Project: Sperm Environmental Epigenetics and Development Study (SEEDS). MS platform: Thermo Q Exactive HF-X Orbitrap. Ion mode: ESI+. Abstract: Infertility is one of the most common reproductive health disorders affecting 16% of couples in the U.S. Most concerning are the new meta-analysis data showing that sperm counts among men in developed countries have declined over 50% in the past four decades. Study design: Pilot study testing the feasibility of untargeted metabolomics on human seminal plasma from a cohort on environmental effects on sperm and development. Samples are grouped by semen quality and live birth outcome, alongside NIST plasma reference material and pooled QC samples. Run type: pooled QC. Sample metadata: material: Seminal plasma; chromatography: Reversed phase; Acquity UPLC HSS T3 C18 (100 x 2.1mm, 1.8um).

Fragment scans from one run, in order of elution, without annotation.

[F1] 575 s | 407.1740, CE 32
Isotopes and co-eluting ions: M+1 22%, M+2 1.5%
[165.0231 24]
[181.0178 22]
[201.0355 51]
[221.0493 36]
[239.0580 22]
[245.0869 22]
[249.0550 48]
[263.0944 27]
[265.0764 51]
[283.0799 21]
[301.1491 23]
[319.1391 84]
[337.1441 31]
[345.1275 39]
[353.1334 27]
[371.1414 169]
[389.1554 382]
[407.1683 1000]

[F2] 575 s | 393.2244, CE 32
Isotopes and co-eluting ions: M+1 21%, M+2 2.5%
[375.2110 20]
[393.2248 1000]

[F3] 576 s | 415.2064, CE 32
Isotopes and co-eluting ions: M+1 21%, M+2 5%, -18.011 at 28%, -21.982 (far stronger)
[173.0544 17]
[299.1240 53]
[361.1279 16]
[375.2126 24]
[379.1937 67]
[397.1989 481]
[415.2070 1000]

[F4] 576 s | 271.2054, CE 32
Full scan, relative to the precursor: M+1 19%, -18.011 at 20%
[81.0699 53]
[95.0855 50]
[117.0699 59]
[131.0855 106]
[143.0857 50]
[145.1014 114]
[157.1016 61]
[159.1166 147]
[169.1010 45]
[171.1166 92]
[173.1342 73]
[183.1173 64]
[197.1320 63]
[201.1274 69]
[211.1485 44]
[213.1640 108]
[253.2009 120]
[271.2086 1000]

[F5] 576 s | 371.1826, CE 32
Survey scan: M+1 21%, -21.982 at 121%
[371.1832 1000]
[371.4043 6]

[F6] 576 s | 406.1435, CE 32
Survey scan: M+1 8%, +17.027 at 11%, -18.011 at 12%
[55.9347 402]
[72.9373 199]
[165.9713 135]
[250.0702 170]
[263.0768 269]
[268.0379 337]
[277.0515 566]
[278.0617 151]
[291.0689 321]
[294.0531 168]
[307.0620 181]
[318.1303 389]
[324.0669 131]
[334.0960 132]
[336.1364 277]
[363.1251 332]
[370.1292 129]
[388.1353 1000]

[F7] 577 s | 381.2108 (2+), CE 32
[81.0696 59]
[93.0696 73]
[95.0853 45]
[107.0854 57]
[121.1009 107]
[143.0854 44]
[263.1965 53]
[273.1841 59]
[289.2172 46]
[299.1988 212]
[317.2111 190]
[335.2271 52]
[363.1854 57]
[373.1677 162]
[391.1793 1000]
[392.1806 150]
[409.1893 483]
[410.1889 91]

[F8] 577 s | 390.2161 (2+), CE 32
[97.5418 176]
[121.1021 128]
[299.2017 200]
[317.2117 311]
[321.1588 113]
[347.1549 129]
[372.1912 906]
[373.1855 589]
[377.1920 168]
[392.1866 137]
[409.1903 1000]
[410.1971 171]

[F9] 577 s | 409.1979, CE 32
[207.0700 30]
[223.0649 122]
[225.0804 73]
[241.0745 72]
[243.0915 33]
[249.0815 52]
[267.0927 50]
[303.1735 82]
[321.1706 67]
[329.1402 112]
[345.1768 30]
[347.1505 149]
[355.1595 172]
[373.1683 507]
[391.1791 1000]

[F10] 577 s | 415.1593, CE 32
[299.1251 105]
[375.2177 48]
[379.1940 118]
[397.1991 1000]

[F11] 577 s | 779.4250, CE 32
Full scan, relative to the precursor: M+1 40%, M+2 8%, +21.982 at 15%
[373.1693 70]
[391.1785 178]
[409.1899 1000]

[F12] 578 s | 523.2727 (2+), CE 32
[87.0440 7]
[89.0597 39]
[111.0448 6]
[130.8066 9]
[130.9354 5]
[133.0860 31]
[177.1099 6]
[216.4833 5]
[302.7860 6]
[523.2728 1000]
[1023.5591 145]
[1024.5568 56]

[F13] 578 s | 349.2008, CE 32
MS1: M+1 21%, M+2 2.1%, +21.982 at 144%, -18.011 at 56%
[119.0865 130]
[131.0856 153]
[145.1014 155]
[169.1014 203]
[173.0970 196]
[183.1149 135]
[187.1112 202]
[215.1077 133]
[253.1595 157]
[259.1519 184]
[261.1860 157]
[271.1648 262]
[277.1587 350]
[295.1694 447]
[299.2001 197]
[313.1797 1000]
[317.2108 175]
[331.1900 710]

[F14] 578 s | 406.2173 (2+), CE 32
[101.5468 9]
[263.0766 10]
[268.0413 11]
[277.0537 14]
[291.0722 8]
[308.0717 6]
[318.1259 12]
[336.1247 19]
[363.1294 7]
[370.1269 9]
[371.1368 5]
[374.2030 7]
[388.1351 42]
[389.1551 15]
[406.2207 1000]
[789.4486 55]
[790.4512 16]

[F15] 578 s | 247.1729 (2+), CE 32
[55.0547 442]
[83.0856 664]
[84.9597 134]
[114.1026 743]
[119.0858 100]
[174.1257 256]
[184.9126 183]
[188.1236 1000]
[188.6259 165]
[197.1285 513]
[218.9547 117]
[219.0272 163]
[229.1624 161]
[232.9280 185]
[238.1682 116]
[247.1735 407]
[290.2125 437]
[349.2586 254]

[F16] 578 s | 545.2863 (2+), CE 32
[89.0597 11]
[133.0859 6]
[136.3089 8]
[136.3341 6]
[136.4362 5]
[545.2861 1000]
[1067.5839 152]
[1068.5842 64]

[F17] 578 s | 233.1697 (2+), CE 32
[55.0545 124]
[83.0856 214]
[84.0807 105]
[84.9597 164]
[99.0808 86]
[155.0381 269]
[160.1235 81]
[173.0485 599]
[174.1208 405]
[187.0018 104]
[189.0147 112]
[191.0589 116]
[201.0456 1000]
[205.0115 189]
[215.1536 114]
[219.0218 428]
[321.2537 94]
[365.2424 107]

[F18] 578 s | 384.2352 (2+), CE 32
[73.0285 218]
[73.7500 57]
[80.0545 166]
[89.0601 1000]
[100.0761 71]
[102.0680 205]
[103.7482 60]
[124.0810 159]
[133.0863 750]
[134.2502 69]
[146.0950 70]
[155.0992 112]
[170.2843 58]
[177.1129 262]
[221.1402 60]
[235.3100 73]
[244.0081 60]
[564.2882 103]

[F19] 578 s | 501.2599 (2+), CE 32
[87.0445 23]
[89.0597 99]
[125.3054 13]
[133.0860 71]
[138.4153 11]
[177.1105 18]
[324.2095 13]
[385.2188 18]
[501.2600 1000]
[979.5354 110]
[980.5045 40]

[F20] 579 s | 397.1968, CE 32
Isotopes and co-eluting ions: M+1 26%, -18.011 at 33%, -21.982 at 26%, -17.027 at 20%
[290.7125 251]
[350.7389 186]
[361.1772 232]
[377.1934 269]
[379.1868 386]
[397.1989 1000]

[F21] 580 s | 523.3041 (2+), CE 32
[73.0285 71]
[81.0335 64]
[87.0443 238]
[89.0597 1000]
[95.0491 104]
[99.0437 90]
[111.0441 142]
[113.0600 88]
[131.0711 80]
[133.0859 670]
[137.0602 103]
[155.0706 165]
[177.1128 164]
[195.1221 93]
[199.0955 85]
[287.1471 63]
[1023.5530 706]
[1024.5674 312]

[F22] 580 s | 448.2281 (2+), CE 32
[112.0466 9]
[112.0662 6]
[448.2271 1000]
[873.4677 62]
[874.4706 20]

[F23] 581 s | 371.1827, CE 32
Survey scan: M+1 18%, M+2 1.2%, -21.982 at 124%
[301.1425 22]
[371.1826 1000]

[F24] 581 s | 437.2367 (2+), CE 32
[69.0335 198]
[87.0440 68]
[89.0598 395]
[99.0441 122]
[111.0438 84]
[133.0868 189]
[230.1148 76]
[391.1926 89]
[393.2204 81]
[405.1564 344]
[423.1663 77]
[435.2188 81]
[437.2424 1000]
[479.2393 79]
[609.3022 116]
[653.3321 186]
[697.3542 260]
[741.3841 123]

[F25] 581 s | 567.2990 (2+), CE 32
[123.5032 6]
[141.8118 9]
[141.9381 6]
[567.2989 1000]
[1111.6107 130]
[1112.5986 59]

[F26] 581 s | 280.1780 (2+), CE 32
[79.6515 37]
[81.0699 52]
[84.0809 398]
[84.9594 42]
[143.8813 52]
[150.0286 42]
[190.1600 40]
[235.8911 54]
[239.6586 39]
[262.1733 47]
[265.9401 84]
[271.1732 40]
[271.6645 36]
[280.1791 1000]
[299.0622 105]
[316.2240 51]
[395.2323 69]
[431.2565 86]

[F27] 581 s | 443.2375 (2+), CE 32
[84.0447 391]
[86.0965 1000]
[101.0713 174]
[129.0669 85]
[132.1025 259]
[135.0812 84]
[169.1336 103]
[197.1290 219]
[245.1914 86]
[254.1502 157]
[257.1221 163]
[298.1389 88]
[321.1552 141]
[355.1891 130]
[367.1535 85]
[385.1821 80]
[393.1183 176]
[411.1308 275]

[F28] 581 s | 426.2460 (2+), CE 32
[69.0339 194]
[87.0444 207]
[89.0598 1000]
[99.0443 160]
[111.0446 166]
[122.0657 83]
[131.0718 69]
[133.0863 534]
[144.0790 71]
[155.0698 107]
[166.0917 80]
[177.1131 132]
[185.0119 89]
[278.6947 67]
[364.1280 164]
[390.1416 137]
[394.1295 70]
[408.1436 308]

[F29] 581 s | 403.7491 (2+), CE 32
[74.0602 72]
[203.1035 49]
[277.0520 84]
[279.1737 42]
[297.1867 57]
[301.1411 231]
[315.0668 52]
[321.1837 43]
[333.0741 119]
[339.1945 55]
[349.1786 44]
[351.0894 52]
[367.1980 71]
[371.1822 1000]
[372.1850 162]
[385.2019 143]
[386.1174 47]
[576.3969 63]

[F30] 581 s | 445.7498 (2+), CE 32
[69.0332 546]
[86.0962 174]
[87.0430 244]
[89.0599 1000]
[99.0446 277]
[133.0859 503]
[233.0698 205]
[274.1393 271]
[410.1150 184]
[421.3121 193]
[428.1395 218]
[431.1571 174]
[435.2106 200]
[437.2418 281]
[609.3082 392]
[653.3273 549]
[697.3583 488]
[741.3802 359]

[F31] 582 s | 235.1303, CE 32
[71.0857 76]
[81.0701 31]
[84.9600 79]
[99.0808 48]
[105.0723 31]
[145.0180 37]
[171.1184 40]
[179.0407 28]
[179.0815 44]
[189.0449 59]
[193.1022 36]
[203.0372 88]
[207.0550 46]
[207.1203 50]
[217.1215 46]
[220.9087 35]
[221.0470 99]
[235.1320 1000]

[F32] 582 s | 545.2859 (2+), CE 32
[89.0599 18]
[133.0860 16]
[136.3084 8]
[136.3349 5]
[545.2860 1000]
[1067.5824 138]
[1068.5826 62]

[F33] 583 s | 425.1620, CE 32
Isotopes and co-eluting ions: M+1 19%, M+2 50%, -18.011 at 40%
[185.0103 149]
[189.0057 57]
[203.0213 112]
[211.0263 57]
[213.0392 50]
[223.0216 55]
[280.0580 70]
[281.0667 146]
[302.7624 53]
[325.0946 55]
[327.1050 86]
[335.1108 68]
[345.1138 301]
[363.1233 792]
[371.1307 225]
[389.1382 416]
[393.1132 78]
[407.1425 1000]

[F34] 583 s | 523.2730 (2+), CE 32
[73.0282 9]
[81.0335 9]
[87.0440 29]
[89.0597 161]
[95.0493 12]
[111.0444 18]
[131.0706 10]
[133.0860 116]
[155.0702 17]
[177.1122 27]
[195.1231 9]
[199.0974 13]
[239.1487 13]
[243.1237 10]
[407.1733 12]
[523.2732 1000]
[1023.5571 123]
[1024.5597 58]

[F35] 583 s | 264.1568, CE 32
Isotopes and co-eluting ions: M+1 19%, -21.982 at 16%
[56.9794 25]
[69.9698 26]
[86.0967 27]
[136.1188 24]
[184.0724 107]
[201.2566 21]
[220.9935 26]
[239.0900 41]
[240.0979 100]
[248.0991 30]
[255.0896 77]
[264.1554 1000]

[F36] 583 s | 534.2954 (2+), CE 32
[87.0441 193]
[89.0597 1000]
[133.0862 668]
[217.1053 188]
[261.1294 271]
[305.1570 248]
[349.1835 214]
[393.2087 433]
[437.2367 352]
[481.2632 203]
[534.2913 411]
[741.3896 144]
[803.4218 163]
[847.4482 482]
[848.4413 188]
[891.4785 510]
[892.4779 134]
[935.5128 498]

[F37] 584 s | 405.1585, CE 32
[74.0595 78]
[203.1031 60]
[221.0467 47]
[265.0697 79]
[277.0501 70]
[278.0496 53]
[279.0772 57]
[283.0803 52]
[303.1561 152]
[313.0917 45]
[317.1102 491]
[335.1155 595]
[343.1026 98]
[353.1041 50]
[361.1096 159]
[369.1237 366]
[373.1974 682]
[387.1372 1000]

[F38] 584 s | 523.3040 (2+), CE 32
[73.0286 55]
[87.0446 172]
[89.0597 902]
[99.0440 62]
[111.0439 118]
[113.0614 51]
[130.8079 82]
[130.8273 61]
[133.0860 620]
[155.0697 67]
[177.1124 156]
[199.0964 62]
[243.1247 46]
[347.0773 115]
[407.1652 64]
[459.0564 48]
[1023.5573 1000]
[1024.5588 400]

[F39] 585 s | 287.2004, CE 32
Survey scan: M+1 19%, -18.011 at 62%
[81.0696 382]
[91.0541 385]
[95.0851 328]
[105.0701 435]
[117.0698 644]
[119.0862 351]
[129.0695 280]
[131.0858 1000]
[133.1013 323]
[143.0860 341]
[145.1013 928]
[157.1018 576]
[159.1169 821]
[171.1172 531]
[173.1316 443]
[183.1171 367]
[251.1787 389]
[269.1888 523]

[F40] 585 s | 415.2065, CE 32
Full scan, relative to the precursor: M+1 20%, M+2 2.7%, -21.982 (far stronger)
[353.1716 22]
[371.1892 5]
[379.1941 5]
[397.1992 22]
[415.2068 1000]

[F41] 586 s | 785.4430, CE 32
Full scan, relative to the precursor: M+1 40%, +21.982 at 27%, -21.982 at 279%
[415.2067 1000]

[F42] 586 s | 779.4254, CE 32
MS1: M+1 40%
[311.1310 36]
[329.1421 175]
[337.1470 34]
[347.1528 476]
[355.1579 111]
[373.1684 179]
[391.1789 737]
[409.1896 1000]
[427.2003 120]
[761.4173 32]
[779.4268 150]

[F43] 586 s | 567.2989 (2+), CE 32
[89.0598 13]
[123.5031 6]
[133.0866 7]
[141.8115 9]
[347.1541 6]
[391.1786 10]
[567.2988 1000]
[1111.6101 141]
[1112.6001 67]

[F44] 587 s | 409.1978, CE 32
[209.0484 32]
[221.0866 31]
[229.0901 33]
[285.1132 31]
[311.1298 78]
[329.1423 254]
[337.1465 56]
[347.1530 446]
[355.1580 172]
[373.1686 224]
[391.1791 1000]

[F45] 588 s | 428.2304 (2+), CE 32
[107.0483 7]
[396.1389 5]
[410.1499 15]
[428.2305 1000]
[833.4734 61]
[834.4700 19]

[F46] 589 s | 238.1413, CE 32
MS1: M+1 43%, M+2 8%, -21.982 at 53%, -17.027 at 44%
[73.0469 7]
[182.1050 7]
[198.9371 5]
[208.0714 13]
[224.0645 59]
[225.0456 10]
[238.1414 1000]

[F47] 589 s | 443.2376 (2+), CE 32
[84.0446 332]
[86.0965 1000]
[101.0713 195]
[129.0662 92]
[132.1024 237]
[169.1322 73]
[197.1284 173]
[241.1187 96]
[245.1861 77]
[254.1488 104]
[257.1234 151]
[265.6314 97]
[298.1410 83]
[321.1485 72]
[375.1010 75]
[393.1381 75]
[411.1486 112]
[597.2975 104]

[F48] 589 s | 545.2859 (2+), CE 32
[86.0963 27]
[87.0442 38]
[89.0598 218]
[95.0494 19]
[99.0443 13]
[111.0445 34]
[133.0858 145]
[137.0598 16]
[155.0712 24]
[177.1124 38]
[195.1233 14]
[201.1230 73]
[536.2507 19]
[545.2860 1000]
[694.3490 24]
[694.8439 15]
[1067.5796 107]
[1068.5869 46]

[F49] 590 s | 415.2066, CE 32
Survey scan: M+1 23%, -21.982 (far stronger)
[75.9606 11]
[89.0601 19]
[133.0862 21]
[397.2002 77]
[415.2077 1000]

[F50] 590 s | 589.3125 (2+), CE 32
[128.3945 5]
[147.3131 9]
[589.3121 1000]
[1155.6401 127]
[1156.6096 57]

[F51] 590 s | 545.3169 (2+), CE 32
[86.0964 269]
[87.0439 200]
[88.0390 134]
[89.0597 1000]
[95.0484 86]
[111.0440 145]
[133.0858 724]
[155.0703 117]
[156.1029 102]
[177.1127 191]
[201.1233 801]
[536.2573 147]
[536.7538 106]
[539.5989 86]
[694.3492 226]
[694.8594 172]
[1067.5820 602]
[1068.5752 219]

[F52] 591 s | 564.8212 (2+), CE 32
[89.0599 1000]
[133.0860 625]
[177.1119 165]
[217.1047 209]
[233.0673 314]
[261.1318 265]
[277.0995 159]
[305.1574 199]
[349.1819 193]
[393.2097 278]
[437.2345 224]
[481.2618 169]
[542.2798 262]
[542.7704 156]
[847.4473 228]
[891.4890 417]
[935.5024 540]
[979.5283 394]

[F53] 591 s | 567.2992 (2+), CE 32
[89.0597 15]
[123.5022 5]
[133.0868 11]
[141.8107 8]
[141.8389 5]
[567.2993 1000]
[1111.6125 147]
[1112.5997 62]

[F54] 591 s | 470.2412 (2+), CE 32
[117.5492 8]
[117.5706 5]
[470.2413 1000]
[917.4977 68]
[918.4924 19]

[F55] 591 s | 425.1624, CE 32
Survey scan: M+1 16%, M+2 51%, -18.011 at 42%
[201.0372 31]
[315.1002 31]
[319.1387 44]
[337.1577 36]
[363.1255 126]
[371.1297 162]
[389.1391 386]
[407.1514 1000]
[425.1655 268]

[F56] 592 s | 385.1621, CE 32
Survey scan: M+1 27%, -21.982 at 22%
[185.1306 6]
[258.0825 5]
[349.1582 8]
[367.1537 23]
[385.1567 1000]

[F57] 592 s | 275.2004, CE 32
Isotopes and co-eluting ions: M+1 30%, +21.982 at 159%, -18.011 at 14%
[67.0544 59]
[79.0540 49]
[81.0701 93]
[91.0545 129]
[93.0698 65]
[95.0858 67]
[105.0700 147]
[119.0856 190]
[121.1012 68]
[131.0861 85]
[133.1013 197]
[145.1011 101]
[147.1170 234]
[159.1168 95]
[161.1332 83]
[173.1338 48]
[257.2020 57]
[275.2026 1000]

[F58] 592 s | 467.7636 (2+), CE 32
[81.0703 229]
[82.0738 117]
[89.0599 183]
[208.8846 138]
[236.1621 137]
[280.9444 142]
[304.2302 170]
[305.2315 378]
[350.2301 318]
[351.2357 1000]
[391.1799 108]
[403.3070 163]
[407.1786 157]
[409.1974 179]
[421.1642 154]
[421.3179 281]
[431.1751 144]
[449.3047 284]

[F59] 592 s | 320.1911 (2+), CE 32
[107.0491 51]
[109.0626 44]
[110.0719 177]
[131.0509 64]
[203.8748 66]
[219.8707 68]
[220.8818 56]
[221.8853 74]
[265.1829 93]
[265.6817 53]
[274.1864 619]
[274.6871 221]
[297.1885 1000]
[297.6886 326]
[302.2148 81]
[305.9434 83]
[311.1362 122]
[467.7373 55]

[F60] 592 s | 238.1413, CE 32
[73.0467 102]
[74.0477 41]
[84.9599 63]
[87.9366 40]
[89.0412 35]
[92.0565 43]
[107.0519 47]
[181.1012 42]
[182.1070 45]
[195.9123 45]
[197.9288 73]
[208.0700 140]
[224.0641 602]
[225.0443 134]
[227.0269 45]
[238.1410 1000]

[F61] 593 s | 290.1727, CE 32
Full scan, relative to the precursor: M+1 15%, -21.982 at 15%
[95.0843 9]
[119.0846 11]
[134.1039 12]
[146.1033 9]
[148.1181 13]
[162.1334 10]
[174.0990 20]
[174.1340 10]
[184.1207 9]
[192.1012 16]
[203.8804 9]
[208.8815 10]
[218.8683 38]
[229.9035 9]
[254.1607 11]
[258.0560 9]
[272.1675 36]
[290.1707 1000]

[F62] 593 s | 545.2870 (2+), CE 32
[87.0438 23]
[89.0599 88]
[111.0450 10]
[113.0608 6]
[133.0858 69]
[136.3098 9]
[155.0701 7]
[177.1124 18]
[195.1242 8]
[201.1223 10]
[243.1229 8]
[283.1784 5]
[531.7566 5]
[545.2862 1000]
[1067.5820 135]
[1068.5752 48]

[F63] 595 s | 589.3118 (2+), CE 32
[84.0807 5]
[89.0603 10]
[128.3934 7]
[129.1027 5]
[133.0865 7]
[147.3133 9]
[147.3431 6]
[589.3130 1000]
[1155.6432 151]
[1156.6091 64]

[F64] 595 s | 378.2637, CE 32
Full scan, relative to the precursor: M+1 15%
[107.0739 44]
[108.0810 17]
[120.0795 17]
[138.0926 61]
[150.0922 48]
[151.0985 161]
[151.1210 15]
[152.1058 63]
[186.1341 13]
[264.1608 17]
[278.1750 218]
[342.2382 15]
[360.2507 62]
[361.1776 46]
[378.2669 1000]

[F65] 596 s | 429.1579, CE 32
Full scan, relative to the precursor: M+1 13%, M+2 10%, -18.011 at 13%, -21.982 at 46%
[172.9919 116]
[175.0073 77]
[176.9858 130]
[187.0076 93]
[191.0016 163]
[335.1103 82]
[339.1250 118]
[353.1218 162]
[361.1246 122]
[379.1347 194]
[391.1174 79]
[393.1376 143]
[397.1484 707]
[409.1324 373]
[411.1491 1000]
[415.1597 164]
[427.1448 77]
[429.1617 250]

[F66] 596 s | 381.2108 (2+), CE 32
[81.0701 56]
[93.0701 61]
[95.0860 58]
[121.1015 115]
[145.1022 48]
[171.1176 45]
[263.1990 59]
[273.1836 46]
[281.1920 97]
[299.2005 246]
[317.2111 216]
[335.2193 54]
[373.1680 230]
[379.1865 70]
[391.1790 1000]
[392.1830 173]
[409.1889 407]
[410.1910 78]

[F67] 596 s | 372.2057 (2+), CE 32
[81.0703 46]
[93.0700 38]
[95.0856 44]
[107.0861 32]
[121.1013 83]
[145.1004 32]
[159.1168 33]
[171.1160 37]
[263.2009 48]
[273.1824 35]
[299.2007 158]
[300.2075 31]
[317.2111 120]
[321.1776 33]
[374.1729 33]
[391.1791 1000]
[392.1834 152]
[409.1910 145]

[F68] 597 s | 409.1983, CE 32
[207.0703 33]
[223.0643 127]
[225.0815 75]
[241.0767 71]
[243.0900 40]
[249.0796 84]
[267.0917 150]
[285.1012 67]
[303.1732 112]
[321.1815 75]
[329.1407 107]
[347.1508 130]
[355.1593 150]
[373.1679 471]
[391.1788 1000]

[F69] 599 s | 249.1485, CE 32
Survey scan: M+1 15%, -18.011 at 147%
[79.0548 373]
[81.0703 369]
[93.0699 673]
[95.0860 346]
[105.0701 325]
[107.0855 532]
[119.0858 479]
[121.0654 398]
[121.1013 1000]
[131.0863 343]
[133.0654 812]
[133.1019 329]
[147.0820 417]
[151.0767 552]
[171.1166 362]
[185.1335 323]
[213.1273 317]
[231.1387 984]

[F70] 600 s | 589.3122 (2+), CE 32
[89.0598 12]
[128.3932 5]
[133.0863 11]
[147.3134 9]
[147.3436 6]
[589.3126 1000]
[1155.6434 133]
[1156.6132 58]

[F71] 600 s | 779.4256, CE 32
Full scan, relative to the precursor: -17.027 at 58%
[110.0717 56]
[241.0745 33]
[267.0894 55]
[302.7990 32]
[319.1217 92]
[337.1337 170]
[345.1376 84]
[349.1679 43]
[371.1503 69]
[389.1611 227]
[391.1767 65]
[393.1892 61]
[406.1531 33]
[407.1737 1000]
[409.1903 381]
[411.2003 110]

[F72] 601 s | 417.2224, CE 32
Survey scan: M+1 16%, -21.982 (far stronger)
[355.1872 22]
[399.2164 21]
[417.2223 1000]

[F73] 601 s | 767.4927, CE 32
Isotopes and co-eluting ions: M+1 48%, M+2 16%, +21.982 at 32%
[377.2292 76]
[395.2404 1000]

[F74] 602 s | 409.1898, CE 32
[215.0509 30]
[227.0481 28]
[261.0572 32]
[267.0880 41]
[279.0818 41]
[305.0936 35]
[307.1129 35]
[327.1110 33]
[329.1229 85]
[347.1325 255]
[353.1196 55]
[355.1386 133]
[365.1418 135]
[371.1306 31]
[373.1490 432]
[391.1636 582]
[395.2274 53]
[409.1855 1000]
